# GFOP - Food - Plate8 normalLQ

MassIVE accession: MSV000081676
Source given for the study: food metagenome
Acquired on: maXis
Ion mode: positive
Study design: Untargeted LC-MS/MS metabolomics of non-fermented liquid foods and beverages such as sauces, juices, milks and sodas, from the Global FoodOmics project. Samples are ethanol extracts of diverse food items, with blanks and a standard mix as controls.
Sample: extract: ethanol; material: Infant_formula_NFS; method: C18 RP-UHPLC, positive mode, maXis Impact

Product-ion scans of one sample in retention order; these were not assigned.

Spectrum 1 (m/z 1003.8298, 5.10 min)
136.0768(0.47); 169.1351(0.64); 197.1301(0.49); 229.1575(0.88); 310.2158(0.51); 624.8839(0.90); 625.3835(0.61); 882.5308(0.42); 939.5529(1.00); 940.5560(0.50)

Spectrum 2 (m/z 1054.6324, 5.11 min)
136.0773(0.29); 227.1782(0.33); 292.1325(0.35); 390.2430(0.18); 421.1770(0.32); 441.3130(0.31); 518.3036(0.21); 647.3464(0.60); 648.3510(0.22); 1054.6329(1.00)

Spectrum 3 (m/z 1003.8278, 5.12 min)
136.0770(0.53); 169.1357(0.64); 197.1305(0.49); 229.1573(0.89); 310.2159(0.50); 624.8832(0.83); 625.3868(0.61); 882.5274(0.43); 939.5507(1.00); 940.5541(0.45)

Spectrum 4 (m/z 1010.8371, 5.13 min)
136.0773(0.53); 169.1356(0.59); 197.1303(0.51); 229.1567(0.89); 310.2165(0.59); 624.8819(0.88); 625.3853(0.77); 882.5308(0.52); 939.5514(1.00); 940.5542(0.49)

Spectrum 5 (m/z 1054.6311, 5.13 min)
136.0769(0.52); 199.1835(0.27); 227.1781(0.53); 292.1305(0.57); 390.2441(0.28); 421.1784(0.38); 441.3126(0.38); 647.3490(0.82); 648.3473(0.30); 1054.6266(1.00)

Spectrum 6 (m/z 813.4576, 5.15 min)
120.0817(0.37); 136.0772(0.48); 143.1196(0.67); 169.1354(0.80); 185.1662(0.33); 197.1300(0.35); 229.1569(1.00); 483.7503(0.51); 519.2692(0.61); 604.3242(0.34)

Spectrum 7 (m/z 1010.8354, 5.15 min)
136.0771(0.50); 169.1352(0.57); 197.1310(0.48); 229.1566(0.92); 310.2156(0.63); 624.8837(0.96); 625.3841(0.55); 882.5295(0.46); 939.5514(1.00); 940.5536(0.53)

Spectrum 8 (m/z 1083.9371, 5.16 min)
229.1575(1.00); 519.2674(0.48); 604.3213(0.69); 624.8792(0.63); 625.3872(0.48); 677.8579(0.58); 734.3994(0.78); 734.9034(0.54); 790.9395(0.51); 939.5504(0.92)

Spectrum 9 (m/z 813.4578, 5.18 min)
120.0817(0.32); 136.0776(0.55); 143.1191(0.48); 169.1333(0.62); 185.1656(0.36); 197.1286(0.40); 213.1620(0.24); 229.1567(1.00); 483.7485(0.34); 519.2666(0.39)

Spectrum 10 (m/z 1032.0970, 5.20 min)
136.0767(0.89); 169.1346(0.92); 185.1672(0.54); 197.1302(1.00); 213.1611(0.57); 292.1327(0.51); 310.2141(0.71); 342.2417(0.82); 681.4227(0.95); 681.9252(0.91)

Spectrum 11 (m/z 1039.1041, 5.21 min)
136.0762(0.74); 169.1346(0.83); 197.1309(0.79); 292.1313(0.42); 310.2168(0.55); 342.2415(0.71); 421.1751(0.45); 681.4235(1.00); 681.9270(0.68); 995.6088(0.48)

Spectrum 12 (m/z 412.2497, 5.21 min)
104.1095(0.17); 124.9975(0.07); 184.0746(1.00); 185.0778(0.07); 229.1831(0.11); 394.2388(0.04)

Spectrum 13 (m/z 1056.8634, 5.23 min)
136.0766(0.91); 169.1342(1.00); 197.1302(0.84); 231.1711(0.82); 292.1307(0.58); 310.2150(0.93); 441.3111(0.96); 730.9585(0.99); 731.4601(0.81); 921.8464(0.62)

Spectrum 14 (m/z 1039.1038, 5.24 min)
136.0769(0.76); 169.1349(0.77); 197.1303(0.85); 258.1100(0.42); 310.2147(0.68); 342.2418(0.79); 421.1757(0.43); 681.4251(1.00); 681.9251(0.65); 995.6101(0.56)

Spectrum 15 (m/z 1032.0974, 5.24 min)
136.0766(0.93); 169.1347(0.65); 197.1297(0.81); 213.1600(0.48); 292.1312(0.57); 310.2155(0.83); 342.2438(0.62); 681.4254(1.00); 681.9263(0.65); 995.6069(0.46)

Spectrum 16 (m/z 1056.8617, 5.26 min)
136.0765(0.89); 169.1351(0.94); 197.1299(1.00); 213.1614(0.62); 231.1724(0.79); 310.2149(0.87); 441.3106(0.77); 730.9586(0.83); 731.4595(0.72); 921.8467(0.57)

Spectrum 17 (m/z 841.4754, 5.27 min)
86.0978(0.43); 120.0817(0.60); 136.0766(0.99); 169.1347(1.00); 185.1664(0.86); 197.1301(0.67); 213.1611(0.55); 231.1717(0.56); 292.1313(0.47); 519.2682(0.41)

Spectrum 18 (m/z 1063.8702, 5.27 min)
136.0769(0.71); 169.1347(0.94); 185.1667(0.60); 197.1301(0.80); 231.1719(0.88); 310.2154(0.90); 441.3103(0.93); 730.9572(1.00); 731.4584(0.84); 931.1891(0.61)

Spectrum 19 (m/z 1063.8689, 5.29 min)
136.0766(0.75); 169.1346(0.88); 197.1297(0.83); 213.1609(0.56); 231.1719(0.88); 292.1312(0.59); 310.2143(0.92); 441.3096(0.84); 730.9565(1.00); 731.4592(0.86)

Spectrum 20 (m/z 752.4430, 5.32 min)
86.0980(0.19); 120.0818(0.30); 136.0759(0.24); 231.1733(0.55); 233.1653(0.58); 244.1674(0.21); 258.1109(0.18); 261.1620(1.00); 292.1318(0.20); 374.2472(0.43)

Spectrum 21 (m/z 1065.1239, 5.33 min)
136.0769(0.95); 169.1342(0.95); 197.1300(0.98); 213.1616(0.69); 231.1717(1.00); 310.2137(0.98); 421.1738(0.60); 441.3103(1.00); 730.9567(0.92); 731.4588(0.80)

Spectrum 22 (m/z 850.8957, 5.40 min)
86.0978(0.48); 120.0819(0.55); 136.0754(1.00); 169.1346(0.91); 183.1499(0.32); 185.1645(0.92); 197.1285(0.61); 213.1622(0.50); 231.1727(0.67); 292.1299(0.34)

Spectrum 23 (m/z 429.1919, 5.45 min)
133.0660(1.00); 134.0667(0.15); 137.0934(0.05); 165.0925(0.49)

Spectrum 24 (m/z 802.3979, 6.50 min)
152.0717(0.16); 337.2747(0.93); 338.2789(0.30); 538.2918(0.23); 556.3033(1.00); 557.3094(0.26); 558.3126(0.13); 586.3133(0.21); 604.3211(0.11); 802.4045(0.11)

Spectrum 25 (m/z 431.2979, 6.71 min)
149.0966(0.01); 165.0907(0.20); 166.0957(0.02); 431.2974(1.00)

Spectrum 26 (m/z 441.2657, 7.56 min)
121.0636(0.12); 165.0895(0.08); 247.2021(0.08); 416.2517(0.08); 438.2572(0.40); 438.7595(0.26); 439.2598(0.14); 441.2644(1.00)

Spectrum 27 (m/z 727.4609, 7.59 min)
184.0752(0.01); 724.5145(0.01); 727.4606(1.00)

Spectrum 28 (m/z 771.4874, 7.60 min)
771.2885(0.01); 771.4882(1.00)

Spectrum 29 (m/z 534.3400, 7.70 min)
89.0592(0.04); 90.0652(0.02); 133.0841(0.06); 144.0751(0.03); 253.2166(0.37); 254.2201(0.04); 289.1617(0.02); 531.3328(0.03); 531.8351(0.02); 534.3386(1.00)

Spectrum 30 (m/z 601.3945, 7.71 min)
89.0607(0.02); 133.0860(0.02); 175.1437(0.03); 177.1111(0.02); 365.1093(0.02); 415.2494(0.02); 601.3923(1.00)

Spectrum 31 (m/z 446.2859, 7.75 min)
89.0598(0.18); 133.0855(0.13); 221.1323(0.06); 253.2175(0.05); 421.2671(0.07); 443.2781(0.27); 443.7788(0.18); 444.7832(0.05); 446.2849(1.00)

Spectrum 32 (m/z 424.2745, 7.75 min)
58.0442(0.13); 89.0602(0.19); 102.0662(0.11); 133.0845(0.28); 365.1077(0.29); 366.1108(0.13); 421.2612(0.27); 421.7686(0.32); 424.2711(1.00)

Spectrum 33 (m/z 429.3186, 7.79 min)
165.0921(0.55); 279.0294(0.04); 429.3207(1.00)

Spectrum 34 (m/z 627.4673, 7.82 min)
89.0607(0.09); 133.0857(0.11); 177.1115(0.04); 477.9905(0.04); 478.9883(0.02); 539.9947(0.04); 542.0085(0.10); 623.0277(0.03); 624.0333(1.00); 625.0376(0.17)

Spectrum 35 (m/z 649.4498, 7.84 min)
133.0869(0.05); 649.4498(1.00)

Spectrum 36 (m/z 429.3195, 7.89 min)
165.0918(0.35); 279.0418(0.03); 429.3191(1.00)

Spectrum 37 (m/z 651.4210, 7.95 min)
89.0588(0.07); 133.0855(0.06); 177.1133(0.08); 184.0741(0.14); 283.2617(0.07); 648.3990(0.04); 651.4116(1.00)

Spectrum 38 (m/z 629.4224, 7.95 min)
89.0603(0.27); 133.0851(0.84); 134.0921(0.28); 166.0904(0.33); 177.1158(0.62); 261.2161(0.34); 305.2474(0.40); 309.2831(0.47); 627.0452(0.33); 627.4064(1.00)

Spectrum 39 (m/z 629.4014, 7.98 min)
89.0616(0.12); 133.0861(0.17); 177.1121(0.05); 309.2824(0.17); 626.0393(0.06); 627.3633(0.09); 627.4085(0.11); 629.3997(1.00)

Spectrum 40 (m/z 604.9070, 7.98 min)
89.0593(0.62); 133.0848(1.00); 144.0779(0.32); 166.0922(0.35); 175.1382(0.36); 177.1107(0.41); 309.2791(0.39); 365.1115(0.69); 467.3814(0.58); 603.3156(0.82)

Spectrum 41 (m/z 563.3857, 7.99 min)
89.0590(0.49); 102.0685(0.24); 133.0862(1.00); 144.0744(0.14); 146.0957(0.18); 166.0932(0.21); 177.1134(0.31); 283.2653(0.15); 560.3459(0.21); 560.8500(0.31)

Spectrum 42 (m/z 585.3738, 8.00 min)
89.0606(0.03); 133.0873(0.07); 177.1129(0.05); 310.2847(0.04); 558.0138(0.18); 582.6795(0.03); 582.8611(0.03); 583.3684(0.07); 585.3710(1.00)

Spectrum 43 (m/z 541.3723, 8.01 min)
89.0596(0.32); 124.0795(0.23); 133.0851(1.00); 144.0758(0.22); 177.1143(0.39); 333.1872(0.20); 365.1091(0.16); 538.3384(0.40); 538.8344(0.26); 539.3420(0.21)

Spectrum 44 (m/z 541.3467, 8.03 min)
89.0611(0.05); 102.0677(0.02); 133.0856(0.05); 144.0781(0.02); 365.1081(0.02); 516.3299(0.02); 538.3364(0.03); 538.8425(0.04); 539.3424(0.04); 541.3448(1.00)

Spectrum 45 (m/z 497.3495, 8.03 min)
89.0599(0.87); 124.0808(0.66); 133.0882(0.94); 177.1124(0.43); 255.2318(0.40); 494.3138(0.84); 494.5635(1.00); 494.8118(0.41); 495.3150(0.32); 495.5667(0.58)

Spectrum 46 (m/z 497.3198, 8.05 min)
89.0612(0.04); 133.0863(0.08); 177.1140(0.03); 377.2162(0.02); 494.3124(0.07); 494.5627(0.15); 494.8160(0.06); 495.5677(0.06); 495.8171(0.02); 497.3196(1.00)

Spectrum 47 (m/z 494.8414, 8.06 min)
89.0550(0.68); 133.0864(1.00); 144.0777(0.54); 177.1081(0.44); 221.1388(0.50); 472.2985(0.47)

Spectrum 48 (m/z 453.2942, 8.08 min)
89.0597(0.10); 102.0695(0.06); 133.0866(0.11); 255.2297(0.05); 333.1863(0.04); 377.2244(0.05); 437.2278(0.04); 450.2867(0.11); 450.7862(0.11); 453.2924(1.00)

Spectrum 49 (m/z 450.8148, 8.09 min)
89.0603(1.00); 133.0852(0.73); 177.1102(0.44)

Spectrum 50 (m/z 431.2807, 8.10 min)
133.0797(0.14); 137.0907(0.10); 165.0902(1.00); 166.0905(0.12); 255.2331(0.12); 289.1637(0.10); 428.2849(0.14); 428.7728(0.18); 429.2663(0.08); 431.2802(0.76)

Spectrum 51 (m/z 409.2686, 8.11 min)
89.0631(0.41); 406.7607(0.71); 409.2696(1.00)

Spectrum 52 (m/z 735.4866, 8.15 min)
184.0738(0.11); 185.0782(0.01); 255.2325(0.02); 256.2348(0.02); 732.5641(0.01); 735.4871(1.00)

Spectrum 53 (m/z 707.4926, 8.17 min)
133.0860(0.01); 184.0735(0.33); 185.0758(0.01); 255.2312(0.01); 283.2611(0.02); 309.2798(0.01); 365.1054(0.13); 366.1074(0.04); 704.4673(0.01); 707.4925(1.00)

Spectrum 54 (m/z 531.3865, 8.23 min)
531.3887(1.00)

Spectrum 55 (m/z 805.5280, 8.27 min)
184.0734(0.01); 281.2496(0.02); 282.2528(0.02); 309.2813(0.02); 805.5289(1.00)

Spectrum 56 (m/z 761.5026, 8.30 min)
184.0732(0.26); 185.0761(0.02); 281.2454(0.02); 282.2511(0.02); 283.2503(0.01); 758.5684(0.02); 759.5760(0.01); 761.5024(1.00)

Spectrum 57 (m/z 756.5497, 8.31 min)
89.0625(0.02); 133.0867(0.06); 184.0353(0.03); 184.0729(1.00); 185.0779(0.05); 281.2470(0.66); 282.2523(0.09); 283.2531(0.03); 325.2751(0.03); 756.5482(0.05)

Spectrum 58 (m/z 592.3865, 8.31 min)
89.0623(0.03); 133.0870(0.05); 144.0784(0.02); 177.1122(0.03); 188.1088(0.03); 592.3795(1.00)

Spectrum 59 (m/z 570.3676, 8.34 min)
133.0840(0.07); 567.3583(0.07); 570.3679(1.00)

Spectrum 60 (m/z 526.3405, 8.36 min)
89.0605(0.03); 133.0867(0.05); 144.0764(0.02); 177.1087(0.03); 307.2668(0.02); 333.1849(0.03); 523.3344(0.02); 523.6031(0.04); 523.8297(0.03); 526.3404(1.00)

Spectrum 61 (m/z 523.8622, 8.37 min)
89.0598(1.00); 133.0882(0.71); 144.0793(0.31); 177.1144(0.59); 191.1398(0.29); 307.2617(0.28); 333.1894(0.26); 421.2445(0.33)

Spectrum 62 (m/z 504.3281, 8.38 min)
89.0594(0.03); 133.0866(0.05); 144.0753(0.04); 177.1091(0.02); 307.2609(0.02); 377.2135(0.02); 501.3160(0.02); 501.8185(0.03); 502.3194(0.03); 504.3264(1.00)

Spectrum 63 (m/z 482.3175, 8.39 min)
89.0624(0.04); 133.0863(0.04); 166.0917(0.03); 177.1118(0.04); 307.2597(0.03); 333.1843(0.05); 365.1024(0.07); 479.3049(0.07); 479.7993(0.04); 482.3150(1.00)

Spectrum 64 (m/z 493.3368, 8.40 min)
133.0849(0.75); 177.1123(0.49); 281.2452(1.00); 307.2662(0.84); 308.2695(0.31)

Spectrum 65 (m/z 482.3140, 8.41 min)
89.0608(0.10); 133.0879(0.08); 221.1372(0.04); 307.2628(0.09); 333.1901(0.04); 365.1029(0.06); 479.3041(0.07); 479.8043(0.05); 480.5580(0.04); 482.3151(1.00)

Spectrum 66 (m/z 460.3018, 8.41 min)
133.0873(0.09); 144.0770(0.06); 177.1069(0.07); 307.2591(0.03); 437.2419(0.05); 457.2945(0.12); 457.7896(0.08); 460.3004(1.00)

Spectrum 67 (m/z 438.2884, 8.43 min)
89.0597(0.12); 133.0859(0.07); 177.1130(0.05); 435.2733(0.14); 435.3087(0.06); 435.7747(0.06); 436.2938(0.06); 438.2873(1.00)

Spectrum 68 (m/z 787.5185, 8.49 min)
184.0733(0.10); 185.0789(0.01); 307.2594(0.02); 308.2663(0.03); 309.2723(0.01); 601.5242(0.02); 602.5215(0.01); 784.5842(0.01); 785.5842(0.01); 787.5188(1.00)

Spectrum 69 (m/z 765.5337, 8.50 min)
133.0854(0.06); 164.0090(0.05); 177.1125(0.04); 307.2627(0.89); 308.2671(0.20); 351.2914(0.04); 365.1061(0.04); 625.5136(0.03); 762.4779(0.03); 765.5328(1.00)

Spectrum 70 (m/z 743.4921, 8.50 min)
135.1175(0.01); 265.2528(0.01); 307.2613(0.01); 308.2677(0.02); 309.2730(0.01); 339.2900(0.01); 603.5352(0.18); 604.5376(0.08); 605.5430(0.02); 743.4919(1.00)

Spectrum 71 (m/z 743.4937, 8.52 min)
121.1020(0.01); 135.1163(0.01); 265.2529(0.03); 307.2651(0.01); 308.2955(0.04); 339.2902(0.03); 603.5335(0.42); 604.5392(0.19); 605.5436(0.03); 743.4922(1.00)

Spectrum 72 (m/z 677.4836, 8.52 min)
89.0609(0.03); 95.0864(0.02); 109.0999(0.03); 133.0856(0.05); 307.2635(1.00); 308.2658(0.21); 677.4802(0.99)

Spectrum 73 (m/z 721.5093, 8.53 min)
133.0848(0.05); 184.0716(0.20); 265.2564(0.05); 307.2635(0.74); 308.2684(0.22); 549.4895(0.08); 577.5193(0.52); 578.5204(0.26); 579.5290(0.06); 721.5073(1.00)

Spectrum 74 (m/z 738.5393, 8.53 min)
133.0854(0.08); 177.1139(0.07); 184.0749(0.06); 307.2626(1.00); 308.2645(0.27); 309.2723(0.05); 603.5277(0.42); 735.4557(0.05)

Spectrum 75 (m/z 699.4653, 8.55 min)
133.0855(0.01); 184.0714(0.02); 307.2585(0.02); 308.2656(0.03); 309.2741(0.01); 601.5111(0.01); 699.4650(1.00)

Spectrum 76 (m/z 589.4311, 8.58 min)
89.0605(0.03); 109.1031(0.03); 133.0884(0.03); 283.2699(0.03); 307.2635(0.89); 308.2644(0.24); 558.0164(0.10); 586.0476(0.03); 587.4136(0.03); 589.4268(1.00)

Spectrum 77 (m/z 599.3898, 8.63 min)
144.0799(0.05); 177.1145(0.03); 309.2854(0.04); 599.3875(1.00)

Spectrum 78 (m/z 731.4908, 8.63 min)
184.0727(0.61); 185.0775(0.05); 365.1091(0.02); 379.2904(0.03); 589.5284(0.02); 731.4902(1.00)

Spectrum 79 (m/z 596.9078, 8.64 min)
133.0863(1.00)

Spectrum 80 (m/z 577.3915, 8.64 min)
89.0592(0.93); 133.0849(1.00); 144.0737(0.52); 177.1129(0.93)

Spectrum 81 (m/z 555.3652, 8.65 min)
89.0610(0.04); 133.0877(0.03); 144.0759(0.03); 166.0894(0.02); 177.1111(0.03); 377.2185(0.03); 421.2365(0.02); 552.3455(0.02); 555.3604(1.00)

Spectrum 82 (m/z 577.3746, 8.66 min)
89.0599(0.03); 133.0866(0.06); 144.0793(0.03); 309.2743(0.05); 577.3764(1.00)

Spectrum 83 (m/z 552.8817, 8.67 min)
89.0601(0.46); 133.0871(1.00); 177.1148(0.54); 550.6417(0.26)

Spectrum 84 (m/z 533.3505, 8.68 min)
89.0607(0.03); 133.0835(0.02); 165.0919(0.02); 166.0861(0.02); 177.1104(0.03); 309.2815(0.03); 530.3411(0.03); 533.3464(1.00)

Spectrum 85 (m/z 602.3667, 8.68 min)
133.0830(0.03); 307.2648(0.02); 309.2795(0.29); 310.2828(0.08); 365.1035(0.08); 599.4120(0.37); 599.4942(0.02); 600.4151(0.14); 602.3635(1.00)

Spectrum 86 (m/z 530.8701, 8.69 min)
89.0602(0.29); 133.0865(1.00); 144.0813(0.23); 377.2224(0.24)

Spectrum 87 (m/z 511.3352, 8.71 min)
89.0609(0.08); 133.0856(0.03); 144.0733(0.04); 177.1109(0.04); 377.2169(0.03); 508.5819(0.08); 509.5862(0.03); 511.3360(1.00)

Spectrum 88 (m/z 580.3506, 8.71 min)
109.1010(0.02); 133.0872(0.02); 295.2648(0.15); 296.2657(0.04); 309.2782(0.42); 310.2794(0.10); 311.2865(0.03); 580.3511(1.00)

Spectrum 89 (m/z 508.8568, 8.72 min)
133.0851(1.00); 144.0774(0.96)

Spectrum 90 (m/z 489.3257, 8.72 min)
89.0613(0.04); 133.0852(0.08); 177.1133(0.04); 486.3116(0.03); 486.8093(0.04); 489.3218(1.00)

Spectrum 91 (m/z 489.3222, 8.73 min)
89.0610(0.06); 133.0851(0.12); 177.1125(0.05); 309.2808(0.15); 365.1048(0.05); 377.2187(0.07); 486.3180(0.06); 489.3223(1.00)

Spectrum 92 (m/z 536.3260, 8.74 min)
89.0611(0.04); 133.0849(0.02); 309.2791(0.42); 310.2819(0.11); 365.1105(0.02); 375.2047(0.02); 521.2723(0.02); 536.3254(1.00)

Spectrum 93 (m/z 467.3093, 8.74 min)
133.0892(0.06); 464.3048(0.09); 467.3076(1.00)

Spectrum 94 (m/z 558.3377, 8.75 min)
124.0821(0.05); 133.0875(0.06); 309.2793(1.00); 310.2811(0.21); 311.2848(0.05); 555.3925(0.13); 556.4011(0.06); 558.3378(0.51)

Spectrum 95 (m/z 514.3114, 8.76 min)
165.0922(0.06); 309.2786(0.38); 310.2809(0.05); 511.3505(0.06); 514.3112(1.00)

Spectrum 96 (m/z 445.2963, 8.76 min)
177.1153(0.13); 445.2968(1.00)

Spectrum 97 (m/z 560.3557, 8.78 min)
305.1606(0.03); 309.2765(0.33); 310.2839(0.09); 365.1025(0.03); 393.2169(0.03); 558.3416(0.07); 558.8347(0.03); 560.3527(1.00)

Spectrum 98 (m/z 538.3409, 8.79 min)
265.2536(0.02); 309.2787(0.31); 310.2803(0.05); 311.2892(0.03); 349.1816(0.02); 393.2086(0.02); 437.2351(0.02); 536.3221(0.06); 536.8283(0.03); 538.3400(1.00)

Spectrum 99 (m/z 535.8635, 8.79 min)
95.0862(0.05); 133.0849(0.06); 135.1173(0.04); 309.2783(1.00); 310.2831(0.26); 349.1857(0.06)

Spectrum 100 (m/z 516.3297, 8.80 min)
89.0587(0.01); 121.1034(0.02); 133.0867(0.02); 135.1195(0.02); 177.1128(0.01); 309.2789(0.35); 310.2829(0.11); 349.1867(0.01); 513.3033(0.01); 516.3267(1.00)

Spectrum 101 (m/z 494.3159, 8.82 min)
95.0835(0.02); 133.0835(0.03); 135.1172(0.04); 242.2862(0.02); 247.2358(0.02); 265.2522(0.03); 309.2788(0.51); 310.2842(0.16); 481.2594(0.02); 494.3127(1.00)

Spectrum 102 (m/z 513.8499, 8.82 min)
165.0937(0.13); 309.2801(1.00); 310.2798(0.28)

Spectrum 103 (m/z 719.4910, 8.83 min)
184.0732(0.24); 185.0779(0.02); 239.2387(0.02); 284.2727(0.01); 549.4904(0.02); 577.5200(0.17); 578.5249(0.10); 579.5229(0.01); 716.5371(0.01); 719.4913(1.00)

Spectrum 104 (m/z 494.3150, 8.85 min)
121.1034(0.06); 309.2784(0.47); 310.2884(0.14); 494.3128(1.00)

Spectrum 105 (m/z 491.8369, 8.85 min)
89.0607(0.28); 166.0907(0.20); 309.2790(1.00); 310.2777(0.31)

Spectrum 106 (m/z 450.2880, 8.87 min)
97.1026(0.09); 174.0716(0.12); 196.0860(0.08); 309.2361(0.07); 309.2780(1.00); 310.2777(0.26); 447.2779(0.13); 450.2900(0.27)

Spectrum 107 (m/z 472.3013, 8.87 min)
309.2827(0.39); 310.2804(0.17); 472.2990(1.00)

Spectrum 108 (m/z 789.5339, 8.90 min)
184.0739(0.03); 185.0770(0.01); 309.2791(0.03); 310.2826(0.03); 311.2863(0.01); 786.5846(0.01); 789.5333(1.00)

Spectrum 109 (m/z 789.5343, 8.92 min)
184.0734(0.03); 185.0754(0.01); 309.2801(0.03); 310.2827(0.04); 311.2855(0.01); 603.5354(0.01); 789.5336(1.00)

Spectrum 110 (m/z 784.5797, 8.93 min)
89.0606(0.03); 133.0859(0.08); 177.1125(0.04); 184.0731(0.81); 185.0759(0.05); 309.2786(1.00); 310.2819(0.21); 311.2859(0.03); 767.5483(0.03); 784.5818(0.16)

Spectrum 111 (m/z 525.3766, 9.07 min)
165.0908(0.06); 191.1379(0.05); 522.5988(0.37); 523.5551(0.02); 523.5993(0.23); 525.3754(1.00)

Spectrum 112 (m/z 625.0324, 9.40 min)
475.9937(0.02); 477.9887(0.04); 540.0054(0.10); 558.0176(0.04); 622.0293(1.00); 623.0318(0.17)

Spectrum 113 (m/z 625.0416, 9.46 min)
475.9935(0.02); 477.9892(0.04); 540.0054(0.11); 558.0173(0.04); 622.0288(1.00); 623.0316(0.17)

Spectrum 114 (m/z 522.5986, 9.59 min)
165.0911(0.11); 191.1377(0.07); 270.3142(0.04); 520.5779(0.05); 522.5979(1.00)

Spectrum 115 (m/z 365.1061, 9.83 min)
184.0728(0.19); 236.2360(0.07); 264.2684(0.17); 265.2733(0.05); 365.1048(1.00)

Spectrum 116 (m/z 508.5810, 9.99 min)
165.0951(0.02); 508.5828(1.00)

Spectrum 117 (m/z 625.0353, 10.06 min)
475.9942(0.02); 477.9893(0.04); 540.0058(0.11); 558.0170(0.04); 622.0290(1.00); 623.0317(0.18)

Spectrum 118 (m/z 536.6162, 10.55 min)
203.0520(0.14); 282.2784(0.09); 299.3068(0.06); 365.1044(0.12); 366.1115(0.06); 367.1141(0.04); 536.6124(1.00)
